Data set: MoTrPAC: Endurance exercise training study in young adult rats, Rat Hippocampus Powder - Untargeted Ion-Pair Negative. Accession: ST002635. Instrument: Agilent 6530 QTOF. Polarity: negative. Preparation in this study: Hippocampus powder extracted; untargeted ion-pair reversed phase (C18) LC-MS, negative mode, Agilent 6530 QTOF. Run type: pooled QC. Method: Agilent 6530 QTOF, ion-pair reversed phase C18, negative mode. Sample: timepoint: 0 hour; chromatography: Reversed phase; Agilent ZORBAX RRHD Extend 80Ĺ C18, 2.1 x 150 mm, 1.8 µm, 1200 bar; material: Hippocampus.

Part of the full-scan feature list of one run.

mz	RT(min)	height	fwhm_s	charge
1059.543	16.16	1.0e3	7	-
608.395	16.16	1.0e3	17	-
901.675	16.16	8.9e2	4	-
802.484	16.16	8.7e2	6	-
1054.731	16.18	2.4e3	7	1
612.236	16.18	2.3e3	16	-
1053.727	16.18	2.2e3	7	-
922.423	16.18	1.9e3	7	1
720.480	16.18	1.8e3	7	1
1021.742	16.18	1.8e3	5	1
613.528	16.18	1.6e3	7	1
968.618	16.18	1.5e3	8	1
381.174	16.18	1.5e3	8	-
799.510	16.18	1.4e3	6	-
732.456	16.18	1.2e3	7	-
682.421	16.18	1.2e3	13	-
1138.704	16.18	1.1e3	7	1
1056.569	16.18	1.1e3	10	1
1007.399	16.18	1.1e3	5	-
668.615	16.18	9.5e2	5	-
621.558	16.18	9.0e2	14	-
1059.681	16.18	8.8e2	8	1
647.429	16.18	8.7e2	5	-
831.495	16.20	2.3e3	6	1
612.545	16.20	2.1e3	21	-
1056.705	16.20	2.0e3	8	1
609.261	16.20	1.7e3	16	-
785.164	16.20	1.1e3	8	-
1141.683	16.20	1.0e3	8	-
706.135	16.20	1.0e3	14	-
1135.729	16.20	9.2e2	4	-
689.519	16.20	8.1e2	7	-
1026.196	16.20	8.0e2	5	-
1010.368	16.20	7.3e2	6	-
645.493	16.21	2.8e3	10	-
618.184	16.21	2.4e3	16	-
867.729	16.21	1.8e3	8	1
754.672	16.21	1.6e3	8	-
1027.857	16.21	1.4e3	19	1
700.188	16.21	1.3e3	13	-
916.475	16.21	1.1e3	7	-
891.593	16.21	1.0e3	13	-
1004.423	16.21	1.0e3	6	-
647.498	16.21	9.1e2	14	-
684.416	16.21	8.2e2	11	-
714.561	16.21	7.6e2	11	-
703.162	16.23	1.4e3	16	-
694.238	16.23	1.4e3	14	-
697.213	16.23	1.3e3	12	-
788.139	16.23	1.0e3	13	-
730.471	16.23	9.3e2	14	-
1039.230	16.23	8.4e2	19	-
536.181	16.25	2.5e3	11	-
595.494	16.25	1.7e3	20	-
621.159	16.25	1.5e3	13	-
974.181	16.26	1.5e3	11	-
649.471	16.26	1.1e3	13	-
535.412	16.26	9.7e2	13	-
209.949	16.26	9.6e2	9	-
873.114	16.26	7.2e2	13	-
634.270	16.28	2.2e3	6	1
719.248	16.28	1.8e3	8	-
889.204	16.28	1.8e3	5	-
804.226	16.28	1.7e3	7	-
1059.158	16.28	1.4e3	9	1
546.317	16.28	1.1e3	8	-
1009.840	16.28	1.1e3	15	-
768.548	16.28	1.0e3	6	-
1144.137	16.28	1.0e3	6	-
566.103	16.28	9.3e2	8	-
949.880	16.30	2.3e3	21	1
209.951	16.31	1.4e3	8	-
423.261	16.31	1.1e3	19	-
390.312	16.31	9.2e2	6	-
954.255	16.31	8.5e2	18	-
425.189	16.31	7.5e2	7	-
551.506	16.33	2.5e3	8	1
316.921	16.33	1.7e3	56	-
584.382	16.33	1.4e3	6	-
349.236	16.33	9.0e2	11	-
460.185	16.33	7.8e2	9	-
933.531	16.33	7.3e2	10	-
743.810	16.35	7.2e2	14	-
1122.996	16.36	1.9e3	43	-
569.355	16.36	1.0e3	24	-
736.056	16.36	9.4e2	36	-
870.565	16.36	9.3e2	11	-
981.953	16.36	8.3e2	24	-
919.022	16.36	8.2e2	8	-
750.071	16.36	7.6e2	16	-
494.327	16.38	1.4e3	18	1
566.382	16.38	1.0e3	10	-
481.304	16.38	7.7e2	9	-
693.505	16.40	1.4e3	7	1
426.236	16.40	1.2e3	20	-
597.395	16.40	9.6e2	11	-
508.238	16.40	8.2e2	21	-
1080.951	16.40	7.9e2	43	-
821.036	16.40	7.2e2	23	-
474.245	16.41	2.4e3	8	-
637.519	16.41	2.1e3	6	1
696.480	16.41	1.7e3	7	1
443.248	16.41	1.4e3	6	-
467.287	16.41	1.2e3	7	-
982.019	16.41	1.1e3	51	-
830.632	16.41	1.0e3	6	-
1083.723	16.41	9.5e2	14	-
896.978	16.41	8.5e2	24	-
489.176	16.41	7.8e2	9	-
484.278	16.41	7.7e2	17	-
793.587	16.43	2.5e3	10	1
556.250	16.43	9.3e2	10	-
684.346	16.43	8.7e2	18	-
998.744	16.43	8.5e2	42	-
1160.941	16.43	7.8e2	26	-
822.609	16.45	2.8e3	58	-
596.393	16.45	2.3e3	11	-
655.393	16.45	1.2e3	7	-
386.328	16.45	9.1e2	6	-
995.972	16.45	8.9e2	40	-
975.896	16.45	7.8e2	10	-
580.117	16.45	7.2e2	33	-
1040.032	16.45	7.2e2	19	-
1167.696	16.46	1.1e3	20	1
357.281	16.46	1.1e3	8	-
864.581	16.46	9.1e2	12	-
913.583	16.46	8.7e2	6	1
854.302	16.46	8.4e2	18	-
906.009	16.46	7.8e2	33	-
554.011	16.46	7.2e2	8	3
573.487	16.48	2.3e3	5	-
861.503	16.48	1.7e3	8	1
468.286	16.48	8.7e2	14	-
599.504	16.50	1.5e3	6	-
937.880	16.50	1.3e3	8	-
439.205	16.50	1.0e3	7	-
417.322	16.50	7.2e2	6	-
938.884	16.51	1.3e3	9	-
433.255	16.51	1.3e3	7	-
436.230	16.53	2.3e3	5	-
729.641	16.53	1.1e3	9	-
518.232	16.53	1.1e3	5	-
867.587	16.53	1.0e3	17	-
731.428	16.53	9.6e2	10	-
651.079	16.53	8.7e2	41	-
1076.496	16.55	1.2e3	9	-
937.581	16.55	1.1e3	6	-
513.992	16.55	8.5e2	20	-
870.579	16.56	8.4e2	10	-
486.877	16.58	2.2e3	21	-
685.487	16.58	1.1e3	6	-
748.485	16.58	1.0e3	15	-
1088.977	16.58	9.1e2	21	-
130.944	16.58	9.1e2	35	-
633.036	16.58	8.1e2	10	-
1082.717	16.58	7.4e2	49	1
1130.481	16.59	2.1e3	32	-
459.328	16.59	1.9e3	6	-
380.241	16.59	1.8e3	6	-
1038.019	16.61	2.3e3	44	-
492.320	16.61	1.5e3	19	1
886.580	16.61	1.4e3	22	-
805.568	16.61	1.1e3	4	-
1132.492	16.61	9.6e2	41	-
459.268	16.61	8.4e2	7	-
551.032	16.63	1.1e3	7	-
963.892	16.63	1.1e3	9	1
874.578	16.63	1.0e3	12	-
1133.448	16.63	9.8e2	35	-
1077.142	16.63	8.7e2	46	-
835.049	16.63	7.9e2	32	-
878.560	16.64	1.6e3	33	-
879.519	16.64	1.2e3	43	-
568.396	16.64	1.0e3	12	-
835.514	16.64	7.9e2	10	-
962.542	16.66	1.6e3	55	1
1104.472	16.66	1.2e3	11	-
474.978	16.66	1.2e3	42	-
572.314	16.66	9.1e2	26	-
571.373	16.68	1.1e3	12	-
758.579	16.68	9.9e2	25	-
931.757	16.68	9.7e2	24	-
568.316	16.68	7.6e2	32	-
822.506	16.69	1.7e3	12	1
1048.464	16.69	1.3e3	11	1
1076.433	16.69	1.2e3	18	-
929.112	16.69	1.0e3	31	-
481.124	16.69	9.4e2	38	-
1174.957	16.69	8.4e2	5	-
636.010	16.69	7.8e2	33	-
734.555	16.71	2.7e3	52	-
991.457	16.71	2.0e3	23	1
768.527	16.71	1.8e3	36	-
818.525	16.71	1.2e3	16	-
906.543	16.73	2.4e3	37	-
598.970	16.73	7.4e2	10	-
958.617	16.73	7.4e2	15	-
1161.470	16.74	1.0e3	43	1
558.297	16.74	9.1e2	15	-
633.363	16.76	2.9e3	8	1
976.247	16.76	2.6e3	8	1
906.480	16.76	2.0e3	35	-
1061.224	16.76	2.0e3	8	-
1146.201	16.76	1.8e3	8	1
590.392	16.76	1.1e3	16	-
879.661	16.76	1.0e3	9	-
387.026	16.76	8.9e2	21	-
544.281	16.78	2.1e3	22	-
738.529	16.78	1.5e3	32	-
718.339	16.78	1.3e3	9	-
750.073	16.78	8.2e2	16	-
399.321	16.78	8.0e2	20	-
333.279	16.79	2.0e3	5	-
780.562	16.79	1.1e3	11	-
491.323	16.79	9.2e2	25	-
366.270	16.79	7.3e2	5	-
805.565	16.81	1.2e3	9	-
880.528	16.83	1.3e3	30	-
783.558	16.83	9.5e2	22	-
785.578	16.83	7.5e2	10	-
817.573	16.84	1.5e3	24	-
832.308	16.84	1.1e3	7	-
832.668	16.84	1.1e3	20	-
992.459	16.84	8.2e2	14	-
958.550	16.84	7.4e2	11	-
860.597	16.86	2.9e3	39	-
890.599	16.86	1.4e3	10	-
862.620	16.86	1.3e3	8	-
926.552	16.86	1.0e3	10	-
747.331	16.86	8.4e2	8	-
846.777	16.86	8.3e2	7	-
576.377	16.86	7.6e2	17	-
992.529	16.86	7.3e2	11	-
662.351	16.88	1.5e3	9	1
477.951	16.88	1.1e3	10	-
638.982	16.88	1.0e3	9	-
659.377	16.88	1.0e3	7	-
414.330	16.88	9.2e2	21	-
725.620	16.88	8.6e2	14	-
776.581	16.88	7.4e2	16	-
878.515	16.89	2.1e3	27	-
948.556	16.89	1.3e3	19	-
484.277	16.89	1.2e3	14	-
923.864	16.89	1.2e3	10	1
778.581	16.89	9.8e2	9	-
930.536	16.89	9.7e2	20	-
1077.498	16.89	7.2e2	29	-
852.498	16.91	9.2e2	27	-
748.581	16.91	8.7e2	9	-
1054.229	16.91	7.6e2	6	-
613.384	16.93	1.6e3	10	-
610.410	16.93	1.1e3	6	-
803.626	16.93	1.1e3	9	-
713.623	16.93	1.0e3	14	-
748.525	16.93	9.6e2	5	-
820.597	16.94	2.0e3	22	-
595.995	16.94	8.2e2	32	-
742.540	16.94	7.6e2	15	-
825.606	16.96	1.3e3	28	-
797.557	16.96	9.4e2	33	-
627.555	16.96	9.1e2	12	-
513.993	16.96	8.8e2	15	-
892.634	16.96	7.5e2	8	-
759.476	16.98	1.5e3	8	-
879.657	16.98	9.8e2	11	-
513.230	16.98	9.7e2	16	-
716.587	16.98	8.9e2	17	1
931.524	16.98	8.4e2	10	-
614.251	16.99	2.5e3	9	-
538.197	16.99	2.2e3	9	-
1014.832	16.99	2.2e3	5	-
734.503	16.99	1.9e3	9	-
431.225	16.99	1.9e3	8	-
841.476	16.99	1.6e3	6	-
735.510	16.99	1.5e3	9	-
749.551	16.99	1.4e3	35	-
862.610	16.99	1.4e3	17	-
467.171	16.99	1.3e3	8	-
427.279	16.99	1.3e3	11	-
955.900	16.99	1.2e3	18	-
705.179	16.99	1.2e3	7	-
623.572	16.99	1.1e3	11	-
818.527	16.99	1.1e3	23	-
735.554	16.99	1.0e3	10	-
835.655	16.99	8.4e2	12	-
813.596	16.99	7.2e2	9	-
652.503	17.01	2.9e3	8	1
753.526	17.01	2.9e3	8	1
873.777	17.01	2.2e3	7	-
426.279	17.01	2.1e3	7	-
957.799	17.01	1.7e3	8	1
1042.844	17.01	1.6e3	12	-
731.534	17.01	1.6e3	10	-
953.037	17.01	1.6e3	19	-
1065.825	17.01	1.5e3	9	1
699.230	17.01	1.4e3	8	-
1015.817	17.01	1.3e3	15	1
732.535	17.01	1.3e3	5	-
1043.865	17.01	1.2e3	11	-
838.505	17.01	1.2e3	7	-
1108.851	17.01	1.2e3	17	-
980.751	17.01	1.2e3	4	-
1080.823	17.01	1.2e3	9	1
1025.912	17.01	9.7e2	6	-
925.847	17.01	9.1e2	11	-
537.427	17.01	8.8e2	7	-
977.774	17.03	2.5e3	6	1
617.226	17.03	2.4e3	10	-
510.255	17.03	2.1e3	11	-
874.779	17.03	2.0e3	6	-
611.277	17.03	1.9e3	11	-
620.202	17.03	1.8e3	9	-
507.280	17.03	1.8e3	10	-
623.175	17.03	1.3e3	7	-
539.505	17.03	1.1e3	7	-
693.280	17.03	1.1e3	5	-
957.556	17.03	1.1e3	25	-
1089.835	17.03	1.1e3	7	-
410.162	17.03	9.6e2	38	-
1096.828	17.03	8.8e2	6	-
955.777	17.03	8.8e2	6	-
739.513	17.03	8.2e2	11	-
1093.853	17.03	7.7e2	8	-
949.883	17.03	7.7e2	15	-
1044.888	17.03	7.6e2	10	-
428.251	17.04	2.9e3	10	-
255.234	17.04	1.8e3	7	-
429.253	17.04	1.4e3	6	-
1090.842	17.04	1.2e3	15	1
615.255	17.04	1.2e3	8	-
702.205	17.04	1.2e3	7	-
1064.826	17.04	1.1e3	9	-
706.551	17.06	1.7e3	20	-
696.253	17.06	1.3e3	8	-
561.486	17.06	9.7e2	22	-
815.546	17.06	7.3e2	15	-
969.580	17.06	7.3e2	7	-
861.609	17.08	2.0e3	23	-
911.644	17.08	9.1e2	10	-
740.523	17.08	7.9e2	14	-
846.553	17.09	2.2e3	30	-
921.787	17.09	1.4e3	8	1
402.298	17.09	1.4e3	17	-
572.313	17.09	1.2e3	10	-
605.408	17.09	1.1e3	7	-
832.563	17.09	7.3e2	8	-
1037.877	17.11	2.9e3	7	1
451.291	17.11	2.0e3	12	-
668.400	17.11	1.1e3	10	-
396.146	17.11	1.0e3	32	-
961.593	17.11	8.8e2	19	-
912.573	17.11	8.5e2	10	-
907.484	17.11	8.0e2	23	-
1040.880	17.11	8.0e2	12	-
479.236	17.13	2.4e3	9	-
555.290	17.13	2.2e3	5	-
782.541	17.13	2.1e3	11	-
558.265	17.13	2.0e3	10	-
723.553	17.13	2.0e3	6	1
726.530	17.13	1.8e3	5	-
1009.834	17.13	1.6e3	10	1
564.214	17.13	1.5e3	6	-
536.270	17.13	1.3e3	9	-
491.192	17.13	1.1e3	8	-
640.269	17.13	1.1e3	9	-
713.632	17.13	1.1e3	9	-
618.298	17.13	9.3e2	19	-
457.240	17.13	8.7e2	8	-
902.591	17.13	8.1e2	39	-
637.292	17.13	8.1e2	6	-
833.655	17.13	7.3e2	9	-
1055.890	17.14	2.8e3	9	1
561.240	17.14	1.8e3	8	-
897.632	17.14	1.5e3	18	-
454.266	17.14	1.4e3	6	-
676.544	17.14	1.2e3	7	-
747.568	17.14	1.2e3	33	-
779.538	17.14	1.0e3	14	-
739.501	17.14	9.5e2	6	-
639.579	17.16	1.4e3	9	-
130.945	17.16	1.0e3	5	-
797.562	17.16	8.6e2	11	-
587.502	17.16	8.6e2	8	-
981.930	17.16	7.9e2	7	-
970.629	17.16	7.8e2	17	-
938.575	17.18	1.1e3	20	-
1106.830	17.18	9.0e2	6	-
651.079	17.18	8.3e2	11	-
952.526	17.18	7.7e2	14	-
446.332	17.19	1.5e3	5	-
944.522	17.21	1.7e3	21	-
621.400	17.23	2.4e3	9	1
641.566	17.23	8.6e2	4	-
558.293	17.23	8.4e2	8	-
1140.495	17.23	8.1e2	10	-
744.610	17.24	2.2e3	12	-
814.567	17.24	1.1e3	17	-
970.551	17.24	1.0e3	7	-
373.312	17.24	9.5e2	8	-
590.446	17.24	9.3e2	6	-
